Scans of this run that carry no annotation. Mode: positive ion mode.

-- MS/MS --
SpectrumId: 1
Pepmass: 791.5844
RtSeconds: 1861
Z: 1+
m/z|I(rel)
722.7256|1000
392.1157|994
639.7889|662
304.2152|638
625.3401|616
536.9238|571
382.3577|558
682.3695|501
734.5731|475
730.5081|461
674.2666|427
732.5765|388
521.4258|383
672.4142|376
744.7856|368
671.6647|329
235.0430|302
468.9909|296
675.1263|273
592.4958|250
605.4471|245
676.6992|245
692.0323|244
691.4620|241
519.6961|213
731.3568|203
339.6963|191
705.4592|184
606.4388|183
419.8587|179
479.4491|178
484.4751|170
703.3065|167
247.7964|161
678.3926|161
528.6896|160

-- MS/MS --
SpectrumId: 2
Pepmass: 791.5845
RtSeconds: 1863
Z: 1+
m/z|I(rel)
721.9407|1000
749.7546|604
732.3948|560
631.4750|524
479.4074|495
762.6473|474
734.3453|435
699.9221|428
654.6640|422
606.5156|409
473.0999|407
672.4988|406
706.5826|394
579.5132|362
624.5945|292
655.7765|285
705.4191|257
744.7034|229
664.6310|229
608.2849|221
736.2173|215
543.3365|212
666.3715|209
603.3770|194
653.1921|174
734.8865|168
680.6899|155
754.6957|149
676.2886|142
648.7109|140
548.4739|129
594.1149|128
722.9636|116
338.1984|101
602.7809|101
440.8839|93

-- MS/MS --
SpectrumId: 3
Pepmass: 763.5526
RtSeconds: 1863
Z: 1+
m/z|I(rel)
626.0249|1000
694.6569|671
628.2432|590
654.3889|562
484.5327|494
493.0840|455
678.8248|414
726.4525|396
508.5009|358
703.8560|358
595.4301|357
578.4659|356
637.3362|333
695.8163|322
643.5234|320
636.4066|308
483.3194|302
536.4874|275
316.0728|259
724.6166|256
507.6883|244
720.2832|237
541.3436|234
719.1997|232
646.0317|225
283.7116|191
594.5751|179
657.3825|176
650.7480|163
501.5345|160
436.3813|160
604.9943|155
343.1108|144
727.6188|138
442.7183|130
570.7205|125

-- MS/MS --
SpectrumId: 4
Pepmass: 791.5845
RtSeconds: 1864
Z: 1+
m/z|I(rel)
733.5126|1000
521.8865|935
535.1421|850
755.5785|760
674.9964|709
724.6008|676
570.8630|669
723.6217|664
410.9716|652
732.9849|591
672.9741|590
576.1421|588
721.9425|548
425.3934|528
664.4320|514
380.3618|492
562.3079|487
623.5922|486
738.6003|483
665.0722|481
714.6691|444
713.3578|356
722.6165|348
622.4439|344
654.6516|334
731.9412|333
749.6312|292
674.3577|282
632.6206|265
673.6174|260
580.7865|253
550.6926|227
604.5281|202
730.1061|198
706.1398|182
241.2768|181

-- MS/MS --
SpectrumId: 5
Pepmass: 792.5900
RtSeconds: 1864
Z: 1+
m/z|I(rel)
656.4402|1000
751.4506|817
708.2034|763
724.4149|682
674.3530|578
675.1953|568
723.6609|551
762.9755|506
672.0624|453
560.6375|376
745.7095|347
607.3144|322
657.5513|316
475.0458|297
608.3998|297
748.2538|294
643.8269|275
601.2532|270
443.0243|252
676.8899|243
666.7534|239
595.9046|206
421.9865|206
655.5028|195
572.0829|187
245.1673|186
346.9784|186
695.1132|181
520.4845|179
735.0475|178
755.6951|158
555.5378|156
516.6992|139
687.8733|137
756.4173|121
733.7488|115

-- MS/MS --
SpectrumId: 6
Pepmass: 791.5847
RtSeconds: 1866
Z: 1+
m/z|I(rel)
706.5208|1000
722.6439|903
603.9165|597
732.5712|584
519.2844|531
681.5568|452
510.5594|415
724.4520|396
756.5005|393
673.4672|392
686.3575|359
655.7366|357
597.6468|331
723.7631|329
606.6022|314
666.0836|312
748.5554|299
624.1775|289
705.6624|278
654.7025|275
437.7292|271
531.5344|264
521.8262|259
674.1752|258
676.0842|241
735.0596|221
749.5734|205
374.9442|188
596.2870|181
629.1125|177
733.4586|176
523.5291|166
744.3613|160
637.1201|153
490.7478|151
665.4504|136

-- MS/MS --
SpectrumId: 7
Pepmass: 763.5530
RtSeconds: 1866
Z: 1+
m/z|I(rel)
695.3203|1000
608.8205|607
604.5112|561
716.6942|556
696.5302|550
490.8215|479
703.5214|456
651.0146|441
717.5939|348
726.6445|336
644.4216|335
646.1626|323
602.4352|321
594.5630|315
647.3311|286
694.6297|286
567.1680|279
333.9919|278
626.3296|277
409.1392|272
637.4327|249
439.3446|243
565.4507|224
663.6218|208
337.1143|201
325.0815|199
568.3643|184
645.0004|170
281.1990|149
413.1111|141
617.2153|133
671.6970|131
475.8738|110
722.7169|103
600.5273|100
371.7889|99

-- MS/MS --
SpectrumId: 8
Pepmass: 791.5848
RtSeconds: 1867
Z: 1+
m/z|I(rel)
755.7402|1000
722.6745|724
674.8094|670
439.1708|490
653.9713|434
684.9808|402
729.1932|340
309.2414|277
749.2531|273
480.3442|263
546.2399|262
422.2271|233
732.5038|230
523.3661|219
545.6997|212
621.3321|203
534.4965|183
622.3246|173
737.4622|169
655.1580|168
754.7992|167
585.7883|155
675.9048|150
597.6091|144
380.6937|142
616.6183|135
311.2793|128
747.1068|126
586.6930|102
475.2208|98
730.4474|96
519.3735|93
606.7115|84
736.2056|82
776.9529|82
734.3666|72

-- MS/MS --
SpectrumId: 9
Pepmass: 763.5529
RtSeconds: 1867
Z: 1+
m/z|I(rel)
694.6077|1000
718.5209|750
492.7115|646
612.4230|621
591.5851|539
494.1754|527
626.6394|455
704.8380|428
646.7948|406
570.0134|398
702.3647|358
634.6188|343
705.4235|321
346.2454|311
240.0593|297
717.5927|296
671.3611|284
638.2856|278
282.0320|231
632.7988|230
700.9443|227
656.3458|227
251.0314|227
587.3763|219
506.9143|215
604.5388|204
731.4810|202
560.9596|188
643.8301|188
663.2752|180
362.1953|178
678.7773|173
716.7842|165
535.1180|162
504.1141|161
622.5376|155

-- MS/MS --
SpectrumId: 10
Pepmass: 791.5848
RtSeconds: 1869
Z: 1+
m/z|I(rel)
460.7376|1000
664.0156|888
544.9858|830
705.8162|810
671.2668|761
674.6274|701
548.7181|587
745.2639|574
672.7355|520
542.4011|453
664.8682|447
619.5557|412
755.3678|396
731.8709|365
754.6990|354
422.0392|331
519.2560|331
595.4108|317
658.5331|305
702.7559|302
332.3297|302
665.7490|296
633.3618|294
754.0735|287
706.3694|274
692.1957|273
645.4504|273
262.2079|267
439.0823|266
521.7808|260
607.1231|254
732.6678|237
528.8610|231
586.3849|221
395.4428|218
381.4577|216

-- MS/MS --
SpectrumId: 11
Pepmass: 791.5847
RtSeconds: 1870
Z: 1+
m/z|I(rel)
722.4423|1000
674.2943|503
755.5922|385
518.0358|378
621.5433|376
433.2751|341
535.7316|302
750.7997|293
315.1505|283
562.7513|273
705.5668|229
422.1205|222
719.8931|214
671.6548|209
733.1857|190
519.5754|180
734.0373|171
724.2256|161
745.0800|154
522.5614|151
746.6141|146
732.2028|145
760.2331|145
625.5399|139
597.4858|138
474.4143|127
496.9187|121
277.0392|120
518.6250|101
563.4492|89
627.0358|81
587.4538|80
468.9547|77
664.6986|76
269.1931|71
767.9502|69

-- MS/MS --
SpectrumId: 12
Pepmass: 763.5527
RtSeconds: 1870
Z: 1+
m/z|I(rel)
717.8887|1000
726.2422|693
617.6044|601
558.9444|551
531.3380|453
627.4645|445
636.4933|431
594.9098|385
410.9839|382
333.2260|377
703.1435|343
656.5847|330
494.5709|297
647.4514|279
678.8967|259
405.0177|231
693.6522|228
378.8233|227
716.4573|222
518.9236|211
626.4158|203
694.5810|193
601.6210|161
733.7775|158
413.0415|144
595.6227|144
599.5358|141
702.5406|136
314.3680|133
736.6677|129
491.1109|123
718.3896|102
646.1166|99
576.6086|99
534.9476|95
455.0400|92

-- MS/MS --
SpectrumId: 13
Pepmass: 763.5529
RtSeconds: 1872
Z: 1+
m/z|I(rel)
694.3857|1000
677.8625|964
549.3055|909
444.8989|615
570.2384|613
597.0933|606
716.8496|590
664.6184|565
657.0885|532
702.7054|521
540.4265|479
655.7091|475
475.2151|418
717.5668|389
614.7366|354
734.4033|334
468.3649|331
399.3125|319
578.5674|308
524.4967|303
636.2314|302
602.5606|301
592.9473|282
428.3315|232
421.1119|226
626.7814|221
636.8615|214
600.3657|209
646.6240|209
579.5284|206
678.7054|200
416.2143|192
541.0388|189
491.2014|177
372.9668|162
353.2213|158

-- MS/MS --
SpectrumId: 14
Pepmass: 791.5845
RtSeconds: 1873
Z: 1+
m/z|I(rel)
674.5823|1000
519.5715|867
655.7231|753
705.5676|697
521.4468|667
749.5284|659
684.7324|474
558.6326|466
701.4495|463
401.0715|448
654.5068|424
572.2842|405
436.6700|387
594.4493|378
723.3449|354
730.2006|353
631.4782|333
647.1739|316
738.6143|307
682.6793|298
733.5743|274
564.0351|272
414.3332|213
619.2935|210
606.2964|209
586.9598|198
540.7866|196
597.3661|187
545.6215|186
606.9428|183
724.5444|171
291.2964|167
732.5453|159
656.3599|150
764.4484|143
721.3675|136

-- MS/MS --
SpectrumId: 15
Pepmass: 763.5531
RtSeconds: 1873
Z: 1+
m/z|I(rel)
694.6518|1000
616.3380|713
726.6746|556
704.1578|422
643.0174|373
443.9659|337
655.7336|280
716.5020|246
530.2845|241
627.0012|227
591.5239|211
586.4866|201
665.2808|200
647.4448|197
505.0450|195
423.3730|175
653.4667|167
636.3610|163
327.0790|163
503.6137|160
735.6978|145
529.3576|143
632.4391|141
338.9527|133
311.2117|127
703.6411|125
596.6099|123
718.2147|111
551.6324|107
620.7856|88
717.4726|87
709.9700|84
706.0350|80
613.8334|44
719.6667|43

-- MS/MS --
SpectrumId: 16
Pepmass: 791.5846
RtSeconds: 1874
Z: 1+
m/z|I(rel)
723.3689|1000
604.3691|902
738.2874|729
744.6218|687
338.9748|575
683.3200|544
706.8539|536
511.1848|479
482.9289|423
755.3047|414
396.3683|354
449.1685|337
732.3682|325
666.2752|298
487.0149|292
505.5684|282
482.1989|279
757.0889|256
763.3358|242
664.0165|230
497.2803|225
746.3737|205
606.7490|204
616.2122|182
619.4169|172
609.0237|171
660.4561|164
767.2817|157
521.4739|156
629.8764|145
749.4531|138
569.1248|132
654.7202|131
674.4418|126
722.0586|118
595.6927|115

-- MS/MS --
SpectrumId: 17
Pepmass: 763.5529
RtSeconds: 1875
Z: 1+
m/z|I(rel)
645.3728|1000
703.5525|890
660.9205|865
637.7872|792
602.7535|660
636.6313|656
651.8009|594
707.7507|484
643.6930|443
519.5914|413
312.2050|408
726.6437|405
563.3167|372
279.9174|371
626.8486|359
716.5762|353
663.4136|352
235.0261|332
564.6481|319
678.4133|300
626.1760|281
694.0139|277
508.2026|272
521.5694|258
594.6615|240
727.5316|240
680.5433|236
631.3650|225
704.4527|223
647.4622|200
627.7035|198
594.1121|191
729.0377|186
674.6151|183
509.1154|180
633.7122|177

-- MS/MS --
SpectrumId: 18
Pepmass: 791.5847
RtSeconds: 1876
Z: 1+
m/z|I(rel)
733.6883|1000
752.4695|673
694.7270|658
682.7778|608
632.0643|598
662.7508|521
535.3463|507
604.0063|501
674.4439|479
716.7759|454
621.3503|404
704.6409|398
596.7454|397
692.1125|387
702.0678|360
439.1672|299
749.6178|295
383.4477|281
755.2036|277
724.2013|271
746.3188|263
727.2906|248
558.6271|247
734.2159|225
693.4483|217
518.7016|214
525.5234|206
580.1948|199
673.3673|196
539.7833|190
696.2832|186
620.5055|183
646.7758|163
590.7189|156
491.7759|153
545.5321|125

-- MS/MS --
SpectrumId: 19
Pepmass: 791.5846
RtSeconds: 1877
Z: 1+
m/z|I(rel)
750.5555|1000
654.0875|517
675.7119|484
721.0051|474
637.5507|470
731.6248|421
754.3044|416
722.3930|403
410.2418|399
584.2119|389
655.1171|361
655.7183|344
723.2798|268
706.6450|262
470.3746|225
306.7853|224
674.7441|215
661.6196|207
738.4416|200
568.5872|189
485.0479|179
239.9547|177
389.3268|167
682.2757|157
587.0348|150
732.3317|141
521.8053|138
711.3759|136
604.7905|133
664.6212|133
611.8597|124
705.4651|121
673.5609|112
755.4755|112
579.0236|110
627.1100|110

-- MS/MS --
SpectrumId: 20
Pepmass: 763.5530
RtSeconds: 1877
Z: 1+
m/z|I(rel)
694.5966|1000
626.7105|726
636.6714|507
479.4773|328
705.7941|278
638.0954|244
276.0792|242
647.8537|228
678.6185|228
726.8683|226
707.2581|217
716.4648|217
657.1470|207
696.3419|197
628.0046|191
592.4729|190
704.5921|188
477.0081|186
471.3984|173
425.2824|172
552.5399|169
688.8691|166
612.1200|163
581.3981|155
627.2623|148
600.6647|143
637.4051|132
559.7435|126
626.0814|119
710.0347|118
665.4104|115
413.1329|96
547.4570|96
441.0428|95
634.2767|94
594.4163|94

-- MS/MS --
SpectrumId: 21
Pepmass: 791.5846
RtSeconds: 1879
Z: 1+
m/z|I(rel)
722.7612|1000
705.0057|914
674.8036|786
491.4576|537
522.4192|516
545.6743|476
664.6284|462
651.4139|399
600.7269|287
654.5857|278
604.1710|276
716.6606|266
754.1798|260
380.0824|245
647.4924|238
744.8750|235
681.8433|204
743.4453|198
730.2939|193
459.2778|163
555.0264|143
684.0437|131
606.5460|129
685.1248|105
715.4575|103
723.6647|102
707.0393|100
442.8733|96
596.5467|93
686.7018|91
521.6667|65
615.6667|60
419.4167|48
750.4167|48
538.5000|47
672.8334|40

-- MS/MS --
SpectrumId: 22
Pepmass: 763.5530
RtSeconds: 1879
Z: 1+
m/z|I(rel)
694.6953|1000
654.0915|813
695.7091|679
626.9667|556
717.6542|472
716.4443|445
320.9174|367
604.8309|355
659.9752|340
399.1511|336
663.4350|298
538.5522|251
429.0025|246
647.5883|245
506.0992|242
468.1393|219
569.2405|201
594.2526|195
627.6761|184
478.6581|171
637.6670|152
726.5273|152
655.3788|146
562.3295|145
423.0475|138
652.6080|135
373.1636|134
463.7819|128
367.3618|113
678.4374|103
656.8602|102
646.9998|85
630.7825|78
719.4450|72
412.9554|63
532.4526|54

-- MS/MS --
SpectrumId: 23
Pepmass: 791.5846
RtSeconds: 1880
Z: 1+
m/z|I(rel)
706.5196|1000
749.4648|634
664.9894|487
654.9283|451
722.5758|415
404.2498|413
732.0704|391
647.7681|388
665.7948|359
738.2130|353
724.6698|337
732.8955|320
675.0315|259
674.1778|244
613.0052|239
729.4907|238
511.5280|233
587.6475|227
616.6564|199
744.5800|190
472.0757|173
604.5754|168
679.2533|165
671.8035|158
624.5051|156
520.3647|152
652.3693|149
666.5292|143
589.0397|135
586.5331|132
619.2132|131
265.7012|126
686.4541|115
519.4763|104
507.5326|100
605.2979|100

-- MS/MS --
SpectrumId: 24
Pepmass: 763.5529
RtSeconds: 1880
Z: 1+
m/z|I(rel)
695.5721|1000
568.5338|633
694.5547|515
627.0506|513
636.4874|508
717.2230|488
704.9666|469
282.9888|436
566.6637|409
674.0001|400
610.5867|351
647.6119|343
702.9515|335
395.3388|323
609.4250|282
577.4114|266
601.1175|255
617.0989|252
696.5316|241
658.3598|190
570.7193|187
592.3581|173
594.4625|149
276.9758|139
525.4626|137
700.7815|135
693.9391|129
726.6962|129
626.5289|129
565.5557|126
596.2961|116
716.5439|103
657.4615|99
655.4167|63
290.0000|48
501.0833|35

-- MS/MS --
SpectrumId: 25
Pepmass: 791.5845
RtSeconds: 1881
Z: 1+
m/z|I(rel)
744.5930|1000
723.0737|721
723.6576|527
722.4368|349
590.6461|326
705.4578|324
733.5904|288
442.8612|277
458.5102|273
673.8676|250
754.3076|244
675.2255|202
664.4122|199
653.9477|198
583.7011|179
558.1522|159
606.6198|159
554.7880|158
673.3674|154
605.8644|149
594.4445|137
616.1276|136
522.4695|134
326.1178|128
430.4549|115
539.8638|104
491.3821|103
654.4554|99
601.3778|94
588.9589|88
732.6987|85
706.6210|79
611.3593|78
679.3721|71
618.7094|64
619.3881|63

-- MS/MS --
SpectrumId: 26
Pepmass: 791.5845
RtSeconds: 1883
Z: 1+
m/z|I(rel)
664.4762|1000
446.1211|880
722.1816|685
674.8713|683
722.8697|649
562.7797|621
647.4131|581
749.6043|576
746.6177|571
413.3365|567
707.4646|548
738.6011|455
633.0905|420
717.7468|417
552.4726|413
606.7252|350
619.8215|341
723.5862|326
708.2047|316
747.9528|296
744.4061|292
755.4474|280
575.3347|265
405.2581|265
310.9253|241
556.5559|212
577.2893|212
656.2095|208
745.2149|200
674.2827|198
632.0338|175
657.3632|152
557.2012|152
747.3627|149
734.5287|125
760.1245|117

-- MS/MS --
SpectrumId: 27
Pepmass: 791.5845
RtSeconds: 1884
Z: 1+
m/z|I(rel)
623.0341|1000
722.8547|902
674.9554|801
749.4258|781
744.8088|751
732.5466|690
664.8121|601
728.1610|575
475.4303|517
662.9463|467
672.9941|404
569.9816|372
665.6748|364
731.5661|356
502.9689|330
636.0366|325
655.4290|287
496.6683|285
528.9417|230
313.0762|226
723.5331|163
567.3795|157
521.3561|151
281.2198|128
491.2080|125
520.1093|122
676.8745|120
344.9432|119
609.5384|116
555.3837|109
478.8783|102
585.7108|86
616.7500|79
754.4651|77
724.5000|68
458.5000|59

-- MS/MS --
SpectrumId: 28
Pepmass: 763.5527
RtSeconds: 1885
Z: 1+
m/z|I(rel)
626.6841|1000
461.3242|450
636.2131|439
507.7056|436
459.2148|419
562.5428|364
627.3960|330
705.3873|329
600.8143|318
398.7327|303
568.1793|290
449.1610|289
704.8671|270
506.1461|268
717.0206|267
678.6445|266
692.7445|250
499.0742|236
719.7393|183
419.1225|169
685.5392|164
582.4180|146
657.4530|135
637.1147|128
558.6150|115
580.3815|113
700.6202|113
697.5259|109
405.2141|105
647.2834|97
283.0392|94
694.4705|82
509.4593|78
637.6262|75
537.0833|58
377.0833|43

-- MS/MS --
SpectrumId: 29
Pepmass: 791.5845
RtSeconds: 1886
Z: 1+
m/z|I(rel)
605.0233|1000
319.3907|806
732.4945|652
655.1395|635
738.6576|599
616.7000|510
507.1643|442
309.2490|433
664.4197|397
594.5698|375
519.4717|355
745.1871|313
521.3965|302
755.7649|294
691.2426|293
707.5122|265
683.8141|257
423.4302|250
638.3475|246
586.6758|240
672.6759|237
655.9852|216
670.5447|214
620.8717|211
749.6601|193
430.4125|152
391.2528|144
684.6265|141
672.0576|133
722.1933|129
545.6281|116
673.5464|116
674.2845|114
762.2771|106
411.4664|104
518.7090|100

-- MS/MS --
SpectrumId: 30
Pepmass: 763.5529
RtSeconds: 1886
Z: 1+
m/z|I(rel)
717.4670|1000
647.7095|570
695.3611|436
510.9234|384
605.3923|365
649.5930|345
679.5620|338
475.1567|322
626.9692|298
497.3479|258
538.3271|257
646.5437|240
636.5146|239
509.3911|228
372.0381|186
704.3391|168
640.6948|160
283.9515|154
520.9117|153
716.3325|132
446.0840|124
727.3743|109
595.5562|95
409.1188|92
546.4763|84
654.6387|78
698.9614|67
644.6301|57
495.5000|57
653.4167|43
696.2500|43
709.1667|42

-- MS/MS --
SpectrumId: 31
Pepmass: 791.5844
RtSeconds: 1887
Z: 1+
m/z|I(rel)
722.6344|1000
560.3066|564
648.6714|560
662.1815|556
597.6572|554
729.2445|432
763.1513|413
665.3916|409
734.7849|399
312.3478|383
420.9217|368
749.2560|344
752.7832|325
538.8829|319
620.4457|315
545.4135|311
644.9535|298
684.9890|256
617.5123|253
482.1649|253
731.4899|243
519.1770|235
718.4998|217
595.3673|208
672.1217|206
662.9562|202
649.2898|198
638.9186|189
587.0855|185
401.3656|173
735.4485|170
342.3721|170
437.1954|170
733.5427|166
533.3809|156
651.6232|132

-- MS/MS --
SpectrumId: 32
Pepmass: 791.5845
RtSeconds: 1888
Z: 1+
m/z|I(rel)
722.4546|1000
589.4155|937
763.5189|874
602.9156|693
446.3250|693
750.5148|686
620.4733|682
636.6634|669
424.6817|633
744.3057|630
754.6884|619
570.6246|599
307.1435|589
613.2675|564
585.9998|562
705.6805|503
664.6419|472
329.2592|429
557.1102|385
654.9877|383
711.5289|381
606.0997|375
674.9489|372
549.8672|322
519.4454|293
758.1225|285
641.5373|278
743.7480|274
673.8590|234
745.2960|224
545.3553|215
461.3791|208
565.3765|195
550.8008|189
631.7243|188
735.9668|187

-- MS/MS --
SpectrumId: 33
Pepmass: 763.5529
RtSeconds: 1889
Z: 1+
m/z|I(rel)
508.5979|1000
512.0731|847
702.7654|840
626.9520|802
678.0426|629
647.4289|607
698.6199|573
480.2582|552
643.5092|481
576.2897|477
600.4515|471
605.2598|454
604.7396|398
756.5943|377
432.9826|374
716.4897|368
637.2883|312
383.1982|310
625.0286|302
695.2333|280
524.4959|264
705.8222|253
717.7530|246
734.1097|237
695.7837|226
725.9662|223
426.7137|197
561.1122|192
292.9688|147
373.0392|146
575.1131|145
298.1081|145
518.3923|142
663.2142|132
465.4515|130
722.5287|125

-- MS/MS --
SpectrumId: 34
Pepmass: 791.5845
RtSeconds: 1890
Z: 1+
m/z|I(rel)
647.6931|1000
519.7389|786
665.5455|757
434.3627|737
664.6371|513
750.1376|505
546.4886|503
606.5410|502
649.3077|468
731.4122|453
674.6780|428
707.5649|412
655.5816|407
698.6052|397
752.5543|393
521.3449|367
685.1727|349
677.3608|323
676.6954|311
764.2158|311
670.6418|308
629.3189|287
317.2316|278
560.4214|268
696.6658|257
744.4584|256
706.5883|250
387.2313|229
756.5665|221
610.3600|215
644.1854|213
575.2916|208
631.2411|202
745.6736|202
674.1100|194
682.9201|191

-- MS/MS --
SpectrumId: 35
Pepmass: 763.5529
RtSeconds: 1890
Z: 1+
m/z|I(rel)
636.3150|1000
602.7193|966
694.4104|725
647.5306|604
720.4597|593
577.8031|585
650.6559|565
576.6923|469
558.7580|440
588.2633|412
717.3359|403
707.5723|356
430.8392|326
522.0811|326
601.2748|316
698.0146|315
579.7572|314
584.1619|314
415.0713|281
696.1580|275
604.3993|270
594.4186|258
432.7510|239
677.7612|228
636.9094|211
678.4560|192
528.2075|162
706.7132|161
656.7081|146
619.9570|144
341.2944|134
570.0543|129
702.2111|128
489.7994|126
648.9406|114
479.7188|109

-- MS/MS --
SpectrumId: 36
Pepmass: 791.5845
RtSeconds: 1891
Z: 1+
m/z|I(rel)
723.3017|1000
722.4495|685
521.4105|572
582.9828|550
747.4289|528
732.9112|516
744.6345|503
544.5380|476
738.4371|447
721.6516|420
490.4131|375
730.5712|363
682.2892|352
676.3615|341
381.4361|338
708.4554|270
522.4875|256
665.9249|211
733.5848|206
664.7631|206
519.1594|192
387.0317|183
656.6124|176
707.2158|165
629.3353|158
674.5252|148
602.6107|143
633.1378|142
609.6091|140
687.2863|140
711.0220|140
586.9421|136
291.3039|120
593.3902|116
439.1192|114
709.3019|85

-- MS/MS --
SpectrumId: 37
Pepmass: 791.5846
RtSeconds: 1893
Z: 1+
m/z|I(rel)
722.5453|1000
647.5759|736
732.6941|634
666.4416|491
703.3257|456
755.4092|444
589.6540|409
558.8088|355
624.7602|349
495.3394|346
648.3477|346
662.4876|331
723.7474|298
745.1805|292
602.3385|289
759.2704|274
707.6570|267
756.1152|264
704.5756|252
749.1918|236
388.1964|235
746.9536|227
556.5150|216
544.2772|214
464.3217|208
708.9909|201
620.6145|198
616.8730|195
676.5323|194
750.2809|179
497.8683|175
744.1997|163
521.4475|163
701.1089|159
655.6223|138
674.2720|129

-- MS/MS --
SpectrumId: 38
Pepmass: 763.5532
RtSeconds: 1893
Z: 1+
m/z|I(rel)
724.7866|1000
595.2013|772
636.7401|568
248.1684|446
694.7238|425
656.8050|345
717.4263|344
563.4807|297
608.7996|296
696.1099|242
703.6368|229
591.2548|224
726.4427|214
677.9048|201
569.5374|184
568.4848|176
682.7540|168
507.5404|157
484.6930|151
635.3981|146
694.1921|140
695.2372|132
727.9968|129
643.7774|126
491.0386|124
501.3313|123
618.7131|104
324.1958|102
598.7776|99
266.9487|98
580.3041|97
679.5329|95
371.9440|79
564.3703|79
727.1187|72
407.8661|66

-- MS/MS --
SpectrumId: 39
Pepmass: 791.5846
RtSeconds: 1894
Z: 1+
m/z|I(rel)
722.4820|1000
604.3723|558
674.5696|437
589.2411|331
403.7089|324
750.4650|294
537.6813|292
663.4799|279
655.4684|251
648.4193|245
649.8346|215
683.3641|214
313.2266|207
567.3114|207
733.3607|200
494.7880|192
744.7861|189
756.8414|176
707.1971|169
633.3314|149
731.0402|147
541.0397|142
545.2053|138
526.1725|135
647.4476|122
736.2073|122
430.2153|113
413.2966|106
521.2186|94
519.6313|93
517.6958|93
616.5273|81
745.6954|79
546.6346|78
603.2158|77
746.5000|25

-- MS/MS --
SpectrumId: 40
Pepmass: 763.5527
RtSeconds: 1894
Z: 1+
m/z|I(rel)
636.4988|1000
592.0875|935
654.0665|854
717.4810|614
694.7750|588
446.3798|525
727.3939|511
626.5072|505
596.2975|475
627.1009|415
689.3807|396
678.4213|390
704.1787|387
580.4158|373
610.0692|329
227.0412|321
603.8672|310
466.2055|281
646.9993|279
598.5695|265
726.7215|255
265.2050|254
577.4572|238
645.4162|223
548.6943|213
638.2864|196
632.2874|183
423.1312|172
606.2167|165
623.9693|153
568.9486|146
419.3625|142
551.4695|142
310.1187|136
643.2996|133
647.7197|122

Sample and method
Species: Thalassiosira pseudonana
Mass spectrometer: Thermo Scientific LTQ FT Ultra
Method: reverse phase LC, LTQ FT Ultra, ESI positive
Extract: 90:10 water:acetonitrile
Study: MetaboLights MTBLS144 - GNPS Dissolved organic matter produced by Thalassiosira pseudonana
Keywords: Thalassiosira pseudonana
MassIVE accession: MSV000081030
